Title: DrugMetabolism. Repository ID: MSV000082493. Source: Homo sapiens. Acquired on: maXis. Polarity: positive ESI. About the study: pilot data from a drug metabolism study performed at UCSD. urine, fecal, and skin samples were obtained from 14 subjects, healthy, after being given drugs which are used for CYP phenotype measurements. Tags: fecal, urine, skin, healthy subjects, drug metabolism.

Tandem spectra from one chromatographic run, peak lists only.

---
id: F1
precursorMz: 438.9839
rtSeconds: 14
MZ: [80.950, 82.947, 196.868, 198.868, 207.013, 254.826, 256.823, 258.816, 323.018, 381.021, 382.026, 396.998, 403.007, 404.010]
RelativeIntensity: [166, 70, 62, 59, 39, 73, 49, 43, 37, 164, 55, 67, 999, 100]

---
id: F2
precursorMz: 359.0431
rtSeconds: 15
MZ: [199.988, 204.022, 226.008, 255.033, 257.053, 269.048, 270.050, 271.064, 287.056, 301.038, 313.042, 315.053, 341.022, 359.044]
RelativeIntensity: [60, 60, 31, 42, 18, 213, 20, 21, 25, 65, 16, 47, 16, 999]

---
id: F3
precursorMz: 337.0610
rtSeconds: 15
MZ: [132.003, 138.054, 160.034, 175.045, 178.006, 203.077, 204.023, 221.053, 221.088, 233.051, 247.064, 279.054, 293.069, 337.062]
RelativeIntensity: [33, 16, 21, 27, 23, 45, 112, 14, 32, 22, 29, 90, 15, 999]

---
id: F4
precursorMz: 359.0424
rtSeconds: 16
MZ: [160.031, 189.059, 191.037, 199.987, 204.024, 255.035, 256.041, 257.046, 269.044, 270.051, 287.061, 301.037, 315.055, 359.043]
RelativeIntensity: [15, 17, 17, 60, 34, 27, 16, 19, 165, 29, 20, 36, 61, 999]

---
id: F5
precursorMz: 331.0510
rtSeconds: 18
MZ: [124.035, 149.065, 203.046, 207.041, 223.041, 243.060, 244.078, 251.032, 269.041, 279.085, 287.054, 305.063, 306.067, 331.053]
RelativeIntensity: [72, 57, 70, 50, 75, 101, 53, 65, 131, 56, 279, 113, 63, 999]

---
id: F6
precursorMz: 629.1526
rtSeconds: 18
MZ: [315.081, 337.061, 338.065, 629.152]
RelativeIntensity: [136, 999, 109, 81]

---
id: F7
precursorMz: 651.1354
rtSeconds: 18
MZ: [269.050, 315.079, 316.083, 359.043, 360.042, 361.053, 403.009, 651.137]
RelativeIntensity: [59, 999, 106, 619, 76, 33, 62, 240]

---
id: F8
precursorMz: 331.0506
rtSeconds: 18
MZ: [178.014, 211.066, 219.062, 225.059, 232.931, 243.069, 251.039, 269.043, 275.029, 279.081, 285.030, 287.054, 305.068, 331.052]
RelativeIntensity: [62, 62, 100, 110, 76, 299, 60, 113, 65, 87, 57, 311, 335, 999]

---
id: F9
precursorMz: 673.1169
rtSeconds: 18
MZ: [203.052, 269.051, 315.079, 316.087, 337.062, 338.064, 359.042, 381.022, 382.024, 418.975, 434.955, 454.952, 494.969, 673.117]
RelativeIntensity: [50, 31, 631, 51, 715, 82, 42, 401, 61, 51, 35, 33, 33, 999]

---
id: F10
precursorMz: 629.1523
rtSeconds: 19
MZ: [315.079, 337.061, 338.065, 339.064, 629.159]
RelativeIntensity: [144, 999, 141, 33, 76]

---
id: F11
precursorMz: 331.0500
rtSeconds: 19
MZ: [183.047, 203.041, 215.072, 225.054, 243.061, 245.022, 251.019, 270.047, 287.048, 288.053, 305.047, 305.065, 306.070, 331.053]
RelativeIntensity: [74, 64, 54, 116, 110, 70, 74, 57, 201, 80, 89, 105, 110, 999]

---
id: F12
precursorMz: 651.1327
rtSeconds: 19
MZ: [269.048, 315.079, 316.082, 317.082, 359.043, 360.051, 651.135]
RelativeIntensity: [68, 999, 148, 31, 574, 40, 211]

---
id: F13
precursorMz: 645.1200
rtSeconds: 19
MZ: [315.077, 331.054, 337.060, 353.031, 354.039, 354.997, 359.042, 371.035, 645.115]
RelativeIntensity: [56, 32, 33, 999, 105, 39, 76, 132, 205]

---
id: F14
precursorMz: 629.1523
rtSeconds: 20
MZ: [315.079, 337.061, 338.064, 629.148]
RelativeIntensity: [103, 999, 109, 96]

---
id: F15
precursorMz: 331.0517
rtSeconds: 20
MZ: [143.003, 150.059, 183.044, 225.055, 243.064, 259.008, 259.056, 277.021, 280.089, 287.053, 298.077, 305.067, 315.021, 331.049]
RelativeIntensity: [108, 165, 105, 726, 230, 101, 111, 138, 122, 716, 135, 371, 111, 999]

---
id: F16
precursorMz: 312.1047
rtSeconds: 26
MZ: [95.046, 132.103, 133.104, 135.026, 146.063, 150.058, 176.065, 179.035, 238.088, 258.071, 274.000, 276.089, 286.935, 292.060]
RelativeIntensity: [358, 972, 660, 477, 586, 458, 321, 458, 358, 330, 348, 999, 321, 330]

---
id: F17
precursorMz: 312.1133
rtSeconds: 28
MZ: [85.021, 86.096, 104.054, 126.061, 133.010, 150.054, 154.007, 180.009, 257.072, 270.012, 274.944, 276.093, 291.047, 294.100]
RelativeIntensity: [616, 483, 500, 549, 766, 549, 483, 549, 949, 699, 450, 882, 450, 999]

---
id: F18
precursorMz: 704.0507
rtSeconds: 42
MZ: [203.044, 240.000, 342.854, 494.922, 533.958, 564.817, 574.078, 584.827, 604.212, 643.924, 644.017, 645.008, 646.016, 650.717]
RelativeIntensity: [54, 68, 56, 75, 47, 59, 77, 54, 61, 52, 999, 221, 124, 54]

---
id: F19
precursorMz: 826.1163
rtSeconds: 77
MZ: [188.068, 205.099, 226.954, 250.068, 304.889, 361.895, 436.886, 522.033, 622.029, 623.037, 636.738, 644.017, 663.344, 675.959]
RelativeIntensity: [175, 236, 116, 129, 126, 107, 162, 123, 999, 278, 103, 113, 178, 110]

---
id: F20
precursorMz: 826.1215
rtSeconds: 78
MZ: [144.081, 188.072, 205.096, 207.081, 299.990, 473.068, 596.880, 622.030, 623.026, 632.927, 644.028, 645.002, 708.733, 717.038]
RelativeIntensity: [88, 165, 156, 79, 77, 79, 99, 999, 114, 105, 145, 91, 91, 82]

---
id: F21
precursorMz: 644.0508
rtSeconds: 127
MZ: [83.023, 190.915, 250.925, 436.817, 438.851, 452.826, 498.015, 515.891, 520.934, 531.671, 601.859, 602.034, 602.214, 606.445]
RelativeIntensity: [563, 845, 794, 999, 871, 512, 819, 692, 615, 640, 794, 563, 512, 461]

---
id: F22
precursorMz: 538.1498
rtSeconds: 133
MZ: [136.082, 151.100, 167.032, 168.066, 180.046, 181.054, 196.023, 198.016, 198.058, 341.100, 476.475, 497.017, 536.259, 538.154]
RelativeIntensity: [92, 304, 90, 82, 254, 120, 95, 90, 999, 137, 82, 90, 127, 264]

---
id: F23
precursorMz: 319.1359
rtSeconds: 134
MZ: [156.006, 164.004, 186.078, 186.990, 189.047, 189.923, 258.132, 315.003, 319.134]
RelativeIntensity: [116, 101, 111, 86, 55, 78, 68, 73, 999]

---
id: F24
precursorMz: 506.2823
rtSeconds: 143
MZ: [159.092, 216.141, 221.075, 232.981, 338.903, 359.025, 416.237, 428.889, 442.229, 459.246, 489.319, 501.771, 503.093, 506.285]
RelativeIntensity: [185, 123, 141, 141, 123, 123, 217, 144, 123, 359, 165, 194, 144, 999]

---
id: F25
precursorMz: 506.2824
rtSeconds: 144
MZ: [102.060, 129.067, 129.103, 130.063, 152.088, 159.093, 214.193, 312.007, 405.725, 416.229, 435.285, 473.255, 502.024, 506.282]
RelativeIntensity: [210, 261, 193, 148, 142, 348, 197, 135, 142, 145, 180, 168, 268, 999]

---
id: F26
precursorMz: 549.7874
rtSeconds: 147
MZ: [110.071, 175.124, 216.104, 223.932, 234.998, 296.147, 316.105, 324.142, 375.186, 385.033, 422.117, 461.235, 538.550, 549.789]
RelativeIntensity: [161, 80, 65, 74, 54, 122, 51, 223, 60, 63, 57, 51, 49, 999]

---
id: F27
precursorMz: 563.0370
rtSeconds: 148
MZ: [196.094, 271.032, 292.863, 293.013, 294.017, 295.006, 311.020, 314.997, 385.133, 424.816, 436.966, 502.921, 504.171, 541.396]
RelativeIntensity: [52, 42, 47, 999, 72, 109, 216, 66, 31, 49, 43, 33, 40, 51]

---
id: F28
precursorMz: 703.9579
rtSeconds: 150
MZ: [144.064, 194.093, 204.085, 228.130, 256.082, 274.089, 275.098, 292.103, 491.774, 579.988, 607.662, 608.330, 644.010, 645.013]
RelativeIntensity: [90, 76, 149, 75, 96, 236, 88, 196, 79, 75, 82, 110, 999, 87]

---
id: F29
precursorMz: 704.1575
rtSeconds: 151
MZ: [126.055, 144.064, 274.095, 412.223, 418.134, 428.256, 509.273, 519.785, 540.733, 559.625, 644.008, 645.011, 645.047, 693.317]
RelativeIntensity: [157, 135, 116, 67, 69, 66, 79, 66, 69, 86, 999, 150, 94, 75]

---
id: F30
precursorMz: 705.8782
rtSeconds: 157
MZ: [169.133, 183.112, 201.117, 243.118, 256.077, 429.157, 438.867, 455.744, 567.803, 568.320, 583.311, 594.643, 644.014, 645.018]
RelativeIntensity: [145, 87, 133, 96, 84, 87, 89, 98, 105, 119, 87, 87, 999, 94]

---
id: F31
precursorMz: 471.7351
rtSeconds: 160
MZ: [86.098, 132.102, 135.003, 149.071, 159.091, 190.092, 197.035, 221.012, 227.115, 290.897, 313.972, 363.035, 366.991, 424.217]
RelativeIntensity: [999, 348, 460, 314, 303, 415, 404, 348, 303, 427, 404, 427, 359, 314]

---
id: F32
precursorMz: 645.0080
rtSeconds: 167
MZ: [275.064, 278.114, 297.125, 316.827, 423.085, 440.796, 462.075, 485.849, 503.098, 532.053, 580.393, 600.810, 642.993, 645.007]
RelativeIntensity: [353, 353, 353, 282, 341, 364, 282, 435, 635, 341, 376, 282, 364, 999]

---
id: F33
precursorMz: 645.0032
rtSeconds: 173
MZ: [216.061, 243.942, 316.944, 337.103, 357.098, 378.092, 420.843, 420.980, 481.028, 537.200, 569.053, 587.248, 597.359, 645.001]
RelativeIntensity: [305, 206, 231, 248, 297, 256, 256, 322, 297, 256, 256, 248, 215, 999]

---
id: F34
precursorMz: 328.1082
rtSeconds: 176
MZ: [80.947, 150.093, 239.075, 252.276, 282.959, 284.938, 285.086, 285.905, 286.095, 295.128, 296.133, 315.139, 326.079, 328.110]
RelativeIntensity: [65, 100, 87, 85, 76, 70, 72, 70, 54, 106, 85, 85, 59, 999]

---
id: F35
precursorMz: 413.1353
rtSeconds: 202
MZ: [90.976, 140.996, 142.939, 200.157, 227.909, 237.002, 243.977, 266.020, 271.197, 286.891, 350.993, 367.433, 369.047, 413.135]
RelativeIntensity: [78, 59, 999, 94, 53, 114, 69, 72, 55, 55, 55, 51, 96, 178]

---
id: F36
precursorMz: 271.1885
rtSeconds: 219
MZ: [195.064, 217.151, 225.093, 225.183, 229.094, 237.182, 253.185, 256.265, 271.188]
RelativeIntensity: [70, 61, 104, 113, 107, 61, 197, 49, 999]

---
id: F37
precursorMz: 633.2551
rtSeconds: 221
MZ: [141.995, 177.105, 227.116, 273.122, 299.142, 300.142, 301.150, 327.113, 353.158, 391.122, 411.150, 427.153, 550.764, 633.251]
RelativeIntensity: [96, 99, 142, 197, 559, 120, 112, 96, 110, 131, 107, 134, 96, 999]

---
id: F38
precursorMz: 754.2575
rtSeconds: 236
MZ: [245.077, 273.125, 286.132, 299.136, 300.139, 331.095, 438.113, 450.117, 451.129, 468.136, 584.185, 584.265, 585.261, 736.250]
RelativeIntensity: [94, 82, 530, 839, 251, 132, 154, 339, 116, 155, 110, 999, 546, 174]

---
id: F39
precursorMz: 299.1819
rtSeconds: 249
MZ: [95.081, 109.104, 162.924, 175.037, 178.888, 222.945, 253.167, 277.143, 299.184]
RelativeIntensity: [56, 95, 134, 71, 83, 116, 86, 98, 999]

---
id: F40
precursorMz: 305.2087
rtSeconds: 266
MZ: [82.936, 135.110, 165.050, 184.877, 271.208, 305.209]
RelativeIntensity: [64, 53, 69, 66, 64, 999]

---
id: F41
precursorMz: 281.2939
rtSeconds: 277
MZ: [165.087, 165.164, 210.918, 220.928, 279.225, 281.295]
RelativeIntensity: [73, 122, 60, 52, 119, 999]

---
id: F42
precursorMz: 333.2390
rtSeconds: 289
MZ: [212.971, 225.050, 240.272, 271.127, 273.829, 293.205, 331.143, 333.241]
RelativeIntensity: [79, 79, 49, 74, 98, 61, 64, 999]

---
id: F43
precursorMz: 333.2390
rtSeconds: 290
MZ: [251.865, 286.854, 331.223, 333.239]
RelativeIntensity: [61, 78, 105, 999]

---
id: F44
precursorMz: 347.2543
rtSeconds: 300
MZ: [99.971, 109.102, 113.063, 143.997, 157.005, 176.949, 284.884, 285.267, 286.837, 302.009, 323.809, 329.107, 347.252]
RelativeIntensity: [69, 105, 159, 78, 126, 57, 111, 144, 75, 99, 69, 84, 999]

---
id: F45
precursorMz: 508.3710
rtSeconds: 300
MZ: [139.008, 218.019, 242.843, 249.131, 335.262, 339.253, 359.248, 442.151, 464.343, 473.270, 476.786, 491.385, 505.346, 506.379]
RelativeIntensity: [333, 242, 257, 318, 265, 840, 288, 288, 273, 257, 318, 371, 999, 242]

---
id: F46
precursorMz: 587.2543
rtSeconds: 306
MZ: [197.072, 240.127, 274.091, 298.204, 299.145, 302.126, 319.228, 401.332, 414.290, 523.325, 524.687, 553.346, 567.451, 584.401]
RelativeIntensity: [646, 725, 666, 705, 666, 725, 764, 822, 959, 705, 862, 822, 744, 999]

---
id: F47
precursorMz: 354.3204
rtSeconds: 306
MZ: [97.105, 113.081, 131.087, 135.085, 145.108, 147.083, 295.284, 307.299, 312.134, 313.295, 331.222, 331.301, 332.308, 349.312]
RelativeIntensity: [180, 110, 105, 150, 99, 360, 185, 132, 110, 271, 129, 999, 491, 153]

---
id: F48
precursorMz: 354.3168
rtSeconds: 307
MZ: [77.004, 89.041, 99.062, 101.059, 109.103, 125.132, 147.087, 153.167, 295.285, 313.295, 331.301, 332.309, 349.310, 354.317]
RelativeIntensity: [247, 127, 206, 133, 127, 266, 143, 127, 390, 304, 999, 216, 162, 501]

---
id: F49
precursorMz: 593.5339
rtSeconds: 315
MZ: [119.086, 166.095, 295.200, 312.758, 365.240, 534.335, 539.102, 557.458, 559.471, 575.537, 576.526, 578.511, 590.412, 593.534]
RelativeIntensity: [92, 132, 135, 140, 100, 124, 100, 162, 224, 194, 240, 97, 118, 999]

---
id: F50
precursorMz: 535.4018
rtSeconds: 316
MZ: [119.084, 156.949, 283.280, 311.223, 339.254, 341.255, 355.268, 369.280, 405.339, 460.293, 473.393, 503.414, 533.387, 535.395]
RelativeIntensity: [152, 133, 136, 152, 348, 136, 124, 146, 121, 140, 152, 208, 478, 999]

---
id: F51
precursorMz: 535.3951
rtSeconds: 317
MZ: [129.058, 209.152, 279.236, 283.172, 291.227, 337.232, 339.249, 419.313, 483.387, 501.398, 503.405, 519.401, 533.394, 535.390]
RelativeIntensity: [160, 116, 145, 148, 166, 130, 370, 148, 133, 175, 172, 125, 492, 999]

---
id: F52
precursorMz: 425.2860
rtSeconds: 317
MZ: [95.084, 185.949, 193.085, 249.177, 265.248, 311.970, 313.270, 361.254, 393.826, 405.351, 405.380, 408.949, 411.361, 425.283]
RelativeIntensity: [59, 59, 46, 55, 48, 41, 45, 34, 48, 65, 40, 34, 55, 999]

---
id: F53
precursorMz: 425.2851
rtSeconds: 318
MZ: [142.935, 161.131, 165.051, 185.090, 336.290, 376.347, 377.343, 387.334, 391.381, 405.343, 408.342, 423.170, 423.247, 425.289]
RelativeIntensity: [55, 63, 74, 55, 55, 59, 57, 117, 76, 61, 72, 57, 61, 999]

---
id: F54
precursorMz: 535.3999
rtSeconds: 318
MZ: [124.119, 283.187, 287.161, 293.241, 299.275, 309.207, 335.279, 339.259, 340.251, 455.390, 521.418, 533.252, 533.377, 535.395]
RelativeIntensity: [147, 193, 140, 150, 127, 173, 137, 385, 186, 124, 500, 137, 389, 999]

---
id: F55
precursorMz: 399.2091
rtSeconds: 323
MZ: [167.148, 193.193, 243.086, 244.081, 264.134, 299.174, 339.822, 341.314, 379.313, 382.320, 384.322, 397.187, 397.327, 399.211]
RelativeIntensity: [87, 84, 84, 74, 84, 105, 82, 76, 116, 90, 124, 76, 182, 999]

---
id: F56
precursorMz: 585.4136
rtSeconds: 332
MZ: [225.113, 267.123, 297.131, 299.134, 305.167, 311.203, 361.227, 362.228, 434.375, 532.442, 565.397, 567.409, 583.397, 585.415]
RelativeIntensity: [166, 139, 213, 310, 151, 147, 484, 139, 151, 143, 159, 170, 205, 999]

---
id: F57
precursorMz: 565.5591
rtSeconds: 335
MZ: [281.292, 282.278, 283.183, 299.307, 309.325, 310.304, 311.313, 327.337, 328.360, 339.249, 340.257, 545.431, 563.428, 565.565]
RelativeIntensity: [253, 999, 324, 348, 130, 490, 272, 348, 130, 578, 142, 133, 987, 963]

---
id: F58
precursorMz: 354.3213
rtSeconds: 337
MZ: [79.022, 82.946, 121.068, 131.088, 147.083, 181.089, 295.284, 296.274, 311.284, 313.288, 331.301, 332.309, 349.310, 354.319]
RelativeIntensity: [98, 123, 254, 465, 120, 125, 123, 120, 123, 531, 999, 406, 150, 792]

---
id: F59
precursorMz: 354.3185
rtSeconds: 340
MZ: [77.003, 99.060, 113.078, 117.071, 129.072, 131.085, 295.286, 303.303, 313.289, 314.281, 331.302, 332.307, 352.196, 354.320]
RelativeIntensity: [133, 189, 242, 283, 174, 186, 180, 124, 345, 209, 999, 153, 168, 307]

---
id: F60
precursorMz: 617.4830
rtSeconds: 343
MZ: [215.012, 238.140, 331.951, 334.949, 335.224, 337.229, 339.237, 393.971, 455.985, 540.010, 559.535, 615.367, 615.461, 617.476]
RelativeIntensity: [26, 25, 29, 30, 35, 54, 31, 27, 57, 85, 38, 33, 783, 999]

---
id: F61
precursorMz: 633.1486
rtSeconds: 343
MZ: [153.049, 170.048, 282.044, 351.148, 355.070, 362.027, 365.197, 373.106, 453.026, 555.437, 629.459, 630.798, 631.430, 633.151]
RelativeIntensity: [47, 45, 54, 68, 65, 46, 52, 105, 50, 47, 51, 55, 51, 999]

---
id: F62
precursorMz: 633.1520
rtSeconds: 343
MZ: [207.033, 224.072, 225.054, 293.050, 299.057, 355.066, 356.077, 357.068, 359.059, 373.101, 487.358, 630.238, 631.432, 633.150]
RelativeIntensity: [40, 30, 53, 32, 26, 26, 65, 52, 26, 51, 31, 30, 48, 999]

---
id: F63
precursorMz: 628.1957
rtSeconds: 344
MZ: [223.063, 225.038, 281.055, 285.008, 299.060, 300.068, 355.069, 356.072, 357.067, 371.099, 372.102, 373.095, 429.091, 445.133]
RelativeIntensity: [652, 204, 345, 206, 259, 297, 906, 385, 398, 999, 566, 413, 269, 234]

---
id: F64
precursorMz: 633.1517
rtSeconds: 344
MZ: [225.055, 298.120, 331.108, 334.986, 356.069, 357.058, 371.106, 372.099, 373.103, 516.316, 517.341, 631.435, 631.561, 633.150]
RelativeIntensity: [30, 30, 48, 33, 58, 35, 37, 54, 87, 28, 30, 45, 42, 999]

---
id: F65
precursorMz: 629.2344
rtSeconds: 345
MZ: [286.196, 331.100, 332.108, 333.105, 341.026, 343.103, 344.108, 349.114, 355.090, 371.095, 372.102, 478.207, 626.459, 629.233]
RelativeIntensity: [36, 999, 93, 42, 35, 293, 47, 41, 40, 83, 37, 41, 45, 415]

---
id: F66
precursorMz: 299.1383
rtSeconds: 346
MZ: [137.092, 175.145, 180.118, 184.884, 211.128, 212.092, 225.102, 230.249, 239.118, 240.126, 281.051, 282.252, 297.297, 299.139]
RelativeIntensity: [48, 37, 36, 45, 66, 41, 81, 45, 69, 64, 44, 50, 37, 999]

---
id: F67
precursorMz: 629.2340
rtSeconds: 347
MZ: [319.223, 331.103, 332.107, 342.008, 343.099, 344.099, 358.269, 499.436, 556.118, 578.389, 608.564, 626.438, 627.458, 629.233]
RelativeIntensity: [40, 999, 199, 40, 445, 61, 42, 61, 47, 48, 41, 50, 92, 650]

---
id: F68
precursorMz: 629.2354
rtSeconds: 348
MZ: [121.014, 297.265, 331.100, 332.106, 333.110, 343.102, 344.106, 355.060, 407.293, 429.086, 590.388, 591.400, 627.299, 629.245]
RelativeIntensity: [79, 73, 999, 206, 87, 367, 79, 184, 69, 79, 69, 75, 69, 335]

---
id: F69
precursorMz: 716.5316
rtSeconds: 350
MZ: [161.126, 263.235, 390.713, 438.296, 475.251, 545.422, 547.465, 575.500, 576.441, 576.504, 577.509, 629.948, 665.019, 716.522]
RelativeIntensity: [67, 67, 66, 62, 64, 83, 62, 999, 78, 509, 193, 69, 71, 208]

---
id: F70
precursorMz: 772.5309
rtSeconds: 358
MZ: [120.970, 164.008, 184.073, 190.908, 230.101, 385.273, 386.278, 636.558, 649.515, 729.463, 730.481, 732.494, 768.491, 772.528]
RelativeIntensity: [215, 518, 226, 120, 117, 366, 272, 209, 129, 152, 180, 120, 146, 999]

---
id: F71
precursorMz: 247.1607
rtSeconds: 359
MZ: [124.086, 125.094, 165.115, 206.142]
RelativeIntensity: [999, 133, 63, 37]

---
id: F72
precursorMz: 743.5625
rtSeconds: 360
MZ: [164.007, 184.072, 193.154, 232.908, 402.870, 429.101, 503.097, 588.614, 601.521, 602.522, 603.532, 605.538, 703.455, 720.386]
RelativeIntensity: [33, 60, 33, 38, 35, 34, 44, 34, 999, 347, 86, 34, 101, 57]

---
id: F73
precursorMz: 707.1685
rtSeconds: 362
MZ: [149.047, 176.995, 281.053, 355.069, 356.073, 367.336, 372.113, 431.104, 524.428, 559.513, 641.496, 705.238, 705.507, 707.167]
RelativeIntensity: [57, 38, 40, 38, 37, 38, 45, 31, 35, 57, 41, 30, 37, 999]

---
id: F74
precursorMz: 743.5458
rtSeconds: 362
MZ: [137.059, 164.007, 266.251, 306.322, 337.261, 519.260, 599.497, 601.517, 602.527, 603.528, 623.233, 703.478, 704.471, 743.545]
RelativeIntensity: [56, 138, 68, 59, 70, 61, 76, 999, 453, 76, 65, 128, 59, 132]

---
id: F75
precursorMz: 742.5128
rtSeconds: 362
MZ: [162.136, 164.009, 281.054, 282.065, 430.086, 460.280, 503.350, 587.254, 599.499, 600.378, 601.518, 602.523, 603.522, 613.360]
RelativeIntensity: [51, 140, 75, 49, 53, 53, 47, 50, 80, 55, 999, 644, 187, 47]

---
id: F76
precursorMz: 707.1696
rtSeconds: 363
MZ: [281.050, 299.074, 356.078, 357.063, 358.072, 371.102, 373.050, 373.098, 430.091, 431.088, 445.117, 446.117, 447.118, 707.169]
RelativeIntensity: [21, 27, 19, 43, 38, 38, 18, 37, 17, 61, 17, 21, 52, 999]

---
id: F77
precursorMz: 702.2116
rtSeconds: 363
MZ: [223.064, 258.817, 298.080, 299.062, 355.066, 356.070, 359.032, 371.105, 372.102, 373.085, 429.088, 430.093, 445.121, 446.121]
RelativeIntensity: [935, 233, 228, 331, 999, 405, 542, 848, 431, 323, 478, 495, 788, 327]

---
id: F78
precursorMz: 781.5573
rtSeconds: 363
MZ: [125.001, 184.072, 185.074, 337.023, 559.523, 720.459, 781.560]
RelativeIntensity: [52, 999, 39, 34, 65, 30, 176]

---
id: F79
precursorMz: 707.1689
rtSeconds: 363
MZ: [80.947, 140.071, 267.000, 301.063, 342.018, 356.066, 357.064, 371.099, 373.101, 374.099, 447.125, 545.773, 572.118, 707.169]
RelativeIntensity: [42, 28, 29, 28, 27, 31, 72, 38, 46, 26, 45, 25, 27, 999]

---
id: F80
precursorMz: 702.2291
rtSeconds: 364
MZ: [224.064, 225.041, 225.063, 297.081, 355.068, 359.030, 371.098, 429.076, 430.077, 431.083, 445.127, 559.517, 560.517, 663.457]
RelativeIntensity: [398, 457, 517, 821, 999, 559, 923, 601, 576, 390, 449, 779, 855, 474]

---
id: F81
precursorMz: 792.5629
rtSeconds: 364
MZ: [184.073, 247.240, 341.312, 354.275, 361.035, 533.003, 621.514, 651.051, 651.532, 652.536, 753.638, 788.624, 789.146, 790.553]
RelativeIntensity: [502, 95, 113, 162, 110, 121, 118, 113, 999, 777, 115, 139, 113, 147]

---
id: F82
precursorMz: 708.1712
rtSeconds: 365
MZ: [184.887, 282.056, 283.151, 329.174, 383.795, 399.179, 441.298, 488.267, 653.900, 705.326, 705.504, 706.161, 706.388, 708.171]
RelativeIntensity: [129, 126, 108, 104, 119, 101, 122, 111, 111, 115, 133, 122, 133, 999]

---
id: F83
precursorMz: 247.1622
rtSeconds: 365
MZ: [80.947, 124.054, 124.087, 125.088, 148.090, 165.110, 206.143, 241.878, 247.165]
RelativeIntensity: [107, 43, 999, 129, 47, 72, 43, 47, 72]

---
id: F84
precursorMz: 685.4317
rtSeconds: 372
MZ: [184.074, 280.052, 299.136, 307.198, 326.883, 352.068, 473.794, 478.782, 491.366, 516.199, 521.898, 590.463, 683.484, 685.436]
RelativeIntensity: [116, 147, 174, 131, 153, 189, 125, 116, 238, 153, 134, 177, 165, 999]

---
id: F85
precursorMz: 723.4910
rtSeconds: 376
MZ: [97.068, 135.116, 175.037, 197.189, 218.933, 235.127, 361.272, 364.255, 496.256, 551.319, 585.522, 685.435, 686.447, 721.374]
RelativeIntensity: [73, 64, 68, 64, 58, 61, 181, 89, 70, 106, 79, 999, 382, 59]

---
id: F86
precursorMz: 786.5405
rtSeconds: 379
MZ: [83.085, 124.086, 132.984, 184.073, 185.077, 186.077, 283.837, 342.774, 382.357, 532.329, 563.436, 663.465, 782.571, 783.581]
RelativeIntensity: [77, 167, 69, 999, 142, 118, 71, 98, 79, 73, 77, 157, 77, 116]

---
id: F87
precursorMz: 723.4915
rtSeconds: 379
MZ: [361.277, 495.276, 496.265, 551.326, 607.394, 663.453, 664.461, 665.456, 685.435, 686.441, 687.442]
RelativeIntensity: [38, 40, 31, 81, 107, 195, 52, 41, 999, 273, 33]

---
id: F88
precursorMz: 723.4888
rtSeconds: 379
MZ: [361.272, 496.257, 551.325, 585.521, 607.391, 608.405, 663.458, 664.466, 685.436, 686.438, 687.432]
RelativeIntensity: [68, 46, 60, 46, 97, 39, 121, 74, 999, 387, 67]

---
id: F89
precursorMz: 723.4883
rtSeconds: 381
MZ: [495.264, 551.331, 607.401, 663.452, 664.454, 685.437, 686.443, 687.440]
RelativeIntensity: [39, 67, 58, 142, 49, 999, 413, 67]

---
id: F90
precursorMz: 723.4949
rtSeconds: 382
MZ: [495.262, 496.264, 551.325, 552.333, 607.390, 608.392, 663.457, 664.461, 685.436, 686.443, 687.442]
RelativeIntensity: [54, 32, 82, 37, 76, 41, 160, 82, 999, 237, 60]

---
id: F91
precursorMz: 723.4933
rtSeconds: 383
MZ: [361.271, 495.267, 551.322, 607.388, 608.392, 663.459, 664.455, 685.437, 686.441, 687.445]
RelativeIntensity: [30, 69, 69, 94, 53, 149, 130, 999, 376, 70]
